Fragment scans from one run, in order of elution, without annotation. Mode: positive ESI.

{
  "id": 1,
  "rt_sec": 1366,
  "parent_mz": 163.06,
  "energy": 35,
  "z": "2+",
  "peakList": [[144.863, 999], [134.920, 205], [127.000, 103], [116.910, 995], [114.846, 105], [106.962, 35], [102.830, 30], [96.987, 31], [84.954, 31]]
}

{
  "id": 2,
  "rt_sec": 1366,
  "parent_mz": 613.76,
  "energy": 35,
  "peakList": [[596.343, 391], [595.334, 999], [584.024, 68], [577.196, 229], [559.967, 49], [559.009, 176], [554.168, 117], [530.223, 41], [529.353, 112], [524.633, 38], [505.529, 33], [502.813, 32], [496.296, 31], [484.356, 42], [471.223, 34], [470.361, 43], [452.324, 89], [451.207, 294], [442.328, 47], [438.060, 51], [434.235, 102], [432.924, 151], [397.389, 51], [349.215, 124], [307.228, 33], [304.185, 62], [290.184, 51], [256.273, 48]]
}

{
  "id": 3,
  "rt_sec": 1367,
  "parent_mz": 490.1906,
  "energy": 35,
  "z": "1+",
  "peakList": [[472.213, 999], [454.159, 40], [310.228, 120]]
}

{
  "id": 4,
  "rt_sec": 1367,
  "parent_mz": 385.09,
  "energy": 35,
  "peakList": [[367.141, 999], [348.926, 513], [337.150, 65], [324.984, 655], [307.037, 66], [294.899, 902], [277.080, 500], [264.962, 96], [259.039, 136]]
}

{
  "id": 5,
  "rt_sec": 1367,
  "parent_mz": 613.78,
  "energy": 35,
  "peakList": [[596.261, 377], [595.334, 999], [578.019, 130], [575.158, 199], [560.187, 69], [559.413, 388], [556.253, 81], [542.504, 117], [517.334, 121], [505.459, 55], [487.130, 85], [484.988, 95], [484.240, 86], [477.718, 253], [465.206, 65], [451.290, 102], [443.304, 189], [439.146, 112], [434.414, 82], [433.172, 120], [402.908, 56], [382.265, 89], [381.221, 144], [354.980, 108], [337.065, 62], [329.178, 215], [311.239, 289], [289.235, 62], [287.034, 107], [261.060, 218], [235.760, 65], [205.098, 52]]
}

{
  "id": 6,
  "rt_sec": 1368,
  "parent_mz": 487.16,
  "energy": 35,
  "peakList": [[478.223, 320], [470.352, 71], [469.183, 999], [468.331, 529], [459.024, 100], [451.222, 305], [450.419, 159], [441.264, 90], [432.145, 43], [431.149, 34], [427.405, 119], [409.154, 39], [404.444, 37], [403.486, 60], [397.233, 199], [396.435, 177], [381.899, 49], [373.442, 41], [361.683, 68], [360.359, 32], [325.774, 78], [325.167, 618], [324.399, 773], [314.346, 48], [307.209, 33], [306.295, 86], [305.137, 31], [287.998, 79], [192.893, 135]]
}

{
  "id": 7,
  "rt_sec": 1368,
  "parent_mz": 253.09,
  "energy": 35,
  "peakList": [[235.008, 999], [225.129, 81], [222.908, 72], [216.997, 439], [206.820, 201], [204.943, 30], [198.877, 178], [192.962, 75], [191.098, 45], [189.108, 123], [186.976, 86], [180.957, 47], [162.908, 149], [153.002, 35], [126.915, 66], [97.005, 41]]
}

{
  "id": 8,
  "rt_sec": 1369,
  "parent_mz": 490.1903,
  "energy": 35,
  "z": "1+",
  "peakList": [[472.206, 999], [454.237, 41], [310.142, 98]]
}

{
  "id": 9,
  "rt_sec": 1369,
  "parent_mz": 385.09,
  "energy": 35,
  "peakList": [[367.078, 999], [348.991, 333], [337.055, 38], [325.062, 519], [306.966, 48], [294.951, 720], [276.975, 388], [265.041, 73], [258.970, 84]]
}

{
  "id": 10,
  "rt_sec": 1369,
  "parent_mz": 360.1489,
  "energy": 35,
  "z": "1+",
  "peakList": [[343.034, 50], [342.079, 269], [332.353, 85], [324.875, 999], [289.085, 47], [163.053, 32]]
}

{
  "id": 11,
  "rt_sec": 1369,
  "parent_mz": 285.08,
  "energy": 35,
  "peakList": [[275.881, 52], [267.262, 288], [266.168, 72], [257.285, 42], [243.283, 65], [240.980, 41], [239.286, 48], [238.034, 61], [223.011, 55], [215.095, 40], [153.004, 999]]
}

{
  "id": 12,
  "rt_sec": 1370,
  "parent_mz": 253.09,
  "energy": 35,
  "peakList": [[234.972, 999], [225.001, 39], [222.939, 104], [216.994, 603], [207.002, 238], [199.096, 211], [193.105, 31], [191.032, 42], [189.121, 66], [187.117, 72], [181.126, 32], [162.849, 112], [151.028, 41], [139.089, 49], [96.987, 52]]
}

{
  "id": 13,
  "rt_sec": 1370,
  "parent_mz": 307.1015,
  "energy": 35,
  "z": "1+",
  "peakList": [[289.020, 999], [278.740, 33], [270.991, 367], [261.103, 170], [258.759, 50], [252.924, 98], [243.013, 92], [241.035, 136], [229.052, 51], [225.009, 36], [222.940, 34], [210.883, 39], [199.028, 47], [162.884, 56], [144.991, 131], [127.032, 46], [117.007, 33]]
}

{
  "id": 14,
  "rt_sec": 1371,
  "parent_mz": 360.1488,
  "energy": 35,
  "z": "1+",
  "peakList": [[343.113, 43], [342.054, 419], [332.290, 97], [325.013, 999], [324.255, 120], [306.667, 66], [288.838, 90]]
}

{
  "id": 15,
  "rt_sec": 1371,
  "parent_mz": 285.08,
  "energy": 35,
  "peakList": [[266.951, 61], [249.950, 35], [153.000, 999]]
}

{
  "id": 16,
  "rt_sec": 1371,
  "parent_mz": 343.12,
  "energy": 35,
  "peakList": [[334.041, 220], [325.161, 999], [307.089, 265], [297.323, 273], [296.049, 39], [295.190, 49], [288.890, 467], [277.200, 223], [271.083, 233], [259.040, 229], [252.999, 292], [246.963, 37], [243.025, 79], [241.110, 82], [239.997, 43], [234.823, 55], [228.916, 52], [217.153, 51], [204.976, 64], [199.064, 285], [186.986, 97], [181.135, 75], [163.880, 109], [126.832, 47]]
}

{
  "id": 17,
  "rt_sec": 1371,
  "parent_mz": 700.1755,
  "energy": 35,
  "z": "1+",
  "peakList": [[682.323, 999], [681.646, 148], [664.109, 158], [646.254, 233], [616.212, 296], [528.594, 47], [409.175, 509], [334.051, 138], [274.009, 159]]
}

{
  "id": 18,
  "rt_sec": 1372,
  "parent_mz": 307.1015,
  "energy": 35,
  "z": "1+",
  "peakList": [[298.748, 32], [288.977, 999], [278.840, 30], [271.000, 332], [261.016, 195], [259.052, 33], [253.002, 79], [247.246, 35], [245.154, 39], [242.984, 84], [240.933, 121], [229.057, 36], [210.940, 82], [180.997, 30], [174.871, 35], [162.916, 30], [145.020, 144], [126.971, 54]]
}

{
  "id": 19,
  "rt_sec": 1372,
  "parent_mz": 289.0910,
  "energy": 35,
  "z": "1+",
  "peakList": [[279.995, 154], [271.013, 999], [261.050, 49], [253.020, 313], [243.066, 51], [241.031, 68], [235.149, 53], [229.098, 46], [225.024, 52], [223.083, 98], [210.996, 35], [208.074, 56], [173.013, 43], [169.044, 95], [162.953, 46], [144.847, 57], [127.022, 260]]
}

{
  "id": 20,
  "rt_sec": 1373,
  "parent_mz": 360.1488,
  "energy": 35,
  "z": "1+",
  "peakList": [[350.810, 34], [343.055, 94], [342.053, 200], [341.322, 33], [332.365, 75], [325.049, 999], [324.357, 104], [288.977, 83], [179.993, 31], [162.911, 39]]
}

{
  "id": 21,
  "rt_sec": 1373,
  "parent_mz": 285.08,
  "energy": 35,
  "peakList": [[267.143, 104], [239.019, 45], [152.979, 999]]
}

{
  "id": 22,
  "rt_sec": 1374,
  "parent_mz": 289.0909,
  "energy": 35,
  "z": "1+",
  "peakList": [[280.063, 173], [271.031, 999], [261.026, 50], [259.101, 34], [252.947, 236], [243.122, 68], [241.048, 97], [234.932, 38], [229.150, 61], [223.036, 102], [210.926, 74], [208.019, 43], [205.153, 39], [199.048, 110], [193.193, 59], [169.007, 122], [163.012, 37], [144.903, 92], [127.038, 205]]
}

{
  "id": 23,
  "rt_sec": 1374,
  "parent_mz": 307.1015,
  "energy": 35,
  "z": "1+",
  "peakList": [[289.957, 54], [288.908, 999], [287.181, 31], [279.092, 73], [271.113, 360], [261.058, 120], [258.822, 44], [258.125, 39], [253.126, 68], [243.115, 83], [228.960, 150], [214.974, 56], [213.034, 56], [211.195, 179], [200.258, 67], [199.048, 39], [186.976, 44], [181.110, 93], [163.055, 47], [144.841, 137], [126.864, 45], [116.950, 56]]
}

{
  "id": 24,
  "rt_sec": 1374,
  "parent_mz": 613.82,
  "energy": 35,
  "peakList": [[594.948, 999], [586.441, 326], [578.362, 641], [577.030, 178], [575.117, 228], [523.242, 140], [493.140, 239], [488.954, 228], [484.291, 279], [474.086, 415], [416.163, 318], [328.997, 188], [300.168, 116], [284.986, 427]]
}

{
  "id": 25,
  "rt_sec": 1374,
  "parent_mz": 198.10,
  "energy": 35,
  "peakList": [[181.014, 107], [179.926, 999], [162.893, 267]]
}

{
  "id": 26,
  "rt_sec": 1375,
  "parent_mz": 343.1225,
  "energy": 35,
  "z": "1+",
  "peakList": [[337.734, 34], [333.795, 274], [326.073, 60], [325.075, 999], [313.229, 69], [306.989, 467], [300.231, 37], [290.025, 59], [289.029, 373], [283.017, 102], [278.879, 82], [271.188, 175], [268.190, 42], [261.005, 35], [260.297, 60], [258.784, 261], [253.142, 407], [241.050, 239], [233.037, 43], [228.222, 75], [217.003, 61], [213.197, 52], [211.250, 75], [201.127, 35], [198.958, 292], [182.991, 93], [181.111, 89], [149.881, 39], [127.161, 139], [111.126, 74]]
}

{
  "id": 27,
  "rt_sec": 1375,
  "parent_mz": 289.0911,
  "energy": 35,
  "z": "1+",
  "peakList": [[280.062, 201], [271.023, 999], [261.089, 50], [253.004, 280], [246.912, 43], [243.027, 86], [240.990, 47], [234.933, 58], [228.800, 110], [225.030, 67], [223.006, 109], [217.177, 33], [211.147, 31], [207.990, 83], [199.064, 84], [193.057, 50], [186.950, 34], [168.908, 64], [144.834, 92], [126.940, 255]]
}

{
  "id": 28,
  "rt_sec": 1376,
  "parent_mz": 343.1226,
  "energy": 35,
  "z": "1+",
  "peakList": [[326.149, 103], [325.063, 999], [324.316, 165], [313.218, 58], [308.126, 34], [307.180, 226], [306.334, 38], [288.919, 438], [276.966, 104], [271.052, 295], [259.061, 69], [253.018, 143], [234.998, 48], [229.056, 68], [225.238, 34], [216.872, 87], [210.820, 33], [199.115, 130], [183.210, 33], [168.961, 49], [127.019, 67]]
}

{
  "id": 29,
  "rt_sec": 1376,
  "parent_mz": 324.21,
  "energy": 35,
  "peakList": [[306.172, 154], [288.086, 78], [278.165, 35], [276.238, 34], [268.164, 999], [250.149, 33], [246.191, 35], [212.117, 59]]
}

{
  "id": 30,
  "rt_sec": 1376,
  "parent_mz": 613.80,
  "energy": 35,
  "peakList": [[605.126, 101], [596.942, 30], [596.228, 999], [595.271, 653], [586.247, 49], [583.457, 56], [580.684, 107], [578.635, 48], [576.672, 42], [569.286, 83], [561.019, 74], [560.314, 128], [559.263, 93], [549.082, 217], [524.132, 346], [499.357, 155], [498.052, 54], [487.453, 128], [452.460, 119], [451.377, 151], [442.136, 195], [433.428, 127], [417.278, 30], [403.901, 63], [399.169, 304], [398.045, 45], [397.082, 89], [390.372, 111], [374.357, 54], [339.410, 78], [329.114, 153], [328.281, 54], [322.344, 131], [310.986, 111], [252.820, 211], [188.915, 110]]
}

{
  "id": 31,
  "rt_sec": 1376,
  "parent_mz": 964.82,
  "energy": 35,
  "peakList": [[784.753, 470], [713.911, 513], [702.684, 999], [640.317, 336], [478.303, 392], [468.164, 491]]
}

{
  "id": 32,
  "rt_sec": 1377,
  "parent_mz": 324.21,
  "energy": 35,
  "peakList": [[306.128, 121], [288.147, 96], [268.266, 999], [250.183, 47], [246.012, 37], [212.169, 34]]
}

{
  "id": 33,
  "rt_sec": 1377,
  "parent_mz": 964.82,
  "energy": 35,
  "peakList": [[755.292, 999], [679.328, 365]]
}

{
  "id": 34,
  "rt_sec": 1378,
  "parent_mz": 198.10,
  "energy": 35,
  "peakList": [[181.043, 63], [179.937, 999], [162.967, 143]]
}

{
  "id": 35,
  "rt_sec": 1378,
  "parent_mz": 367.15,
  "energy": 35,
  "peakList": [[357.891, 50], [350.183, 150], [349.164, 617], [332.272, 33], [331.260, 139], [313.080, 44], [307.135, 42], [301.275, 36], [276.227, 58], [271.041, 71], [247.095, 480], [230.151, 35], [229.156, 125], [204.970, 999], [188.093, 270]]
}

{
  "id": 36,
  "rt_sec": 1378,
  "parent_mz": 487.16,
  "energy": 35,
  "peakList": [[470.506, 112], [469.277, 679], [468.450, 702], [451.939, 74], [451.243, 209], [432.843, 113], [426.426, 96], [416.310, 50], [407.994, 181], [405.893, 217], [397.305, 247], [396.337, 365], [390.941, 79], [378.945, 42], [367.044, 126], [362.896, 50], [341.378, 107], [324.840, 999], [308.705, 46], [307.126, 411], [306.362, 171], [294.183, 104], [289.065, 143], [276.078, 42], [261.137, 196], [241.053, 67], [205.211, 120]]
}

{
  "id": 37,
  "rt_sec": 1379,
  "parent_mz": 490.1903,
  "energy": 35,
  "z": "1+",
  "peakList": [[473.289, 999], [472.221, 450], [455.300, 62], [311.191, 71], [310.245, 62]]
}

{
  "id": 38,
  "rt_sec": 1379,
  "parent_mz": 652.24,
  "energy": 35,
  "peakList": [[634.295, 999], [616.262, 138], [598.294, 36], [490.252, 68], [472.325, 157], [454.165, 37], [328.209, 31]]
}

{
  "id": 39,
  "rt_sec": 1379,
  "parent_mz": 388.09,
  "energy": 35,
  "peakList": [[379.246, 468], [370.171, 873], [369.130, 421], [352.332, 517], [351.250, 447], [346.900, 294], [328.100, 31], [316.024, 38], [299.198, 33], [298.037, 999], [279.896, 97], [277.218, 44]]
}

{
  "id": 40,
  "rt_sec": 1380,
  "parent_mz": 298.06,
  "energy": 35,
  "peakList": [[288.952, 999], [279.993, 299], [208.005, 335], [199.202, 57]]
}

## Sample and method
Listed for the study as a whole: food metagenome, blank sample
Acquired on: LTQ-FT (Thermo Fisher Scientific)
Run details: food: Honey; organism: food metagenome
Data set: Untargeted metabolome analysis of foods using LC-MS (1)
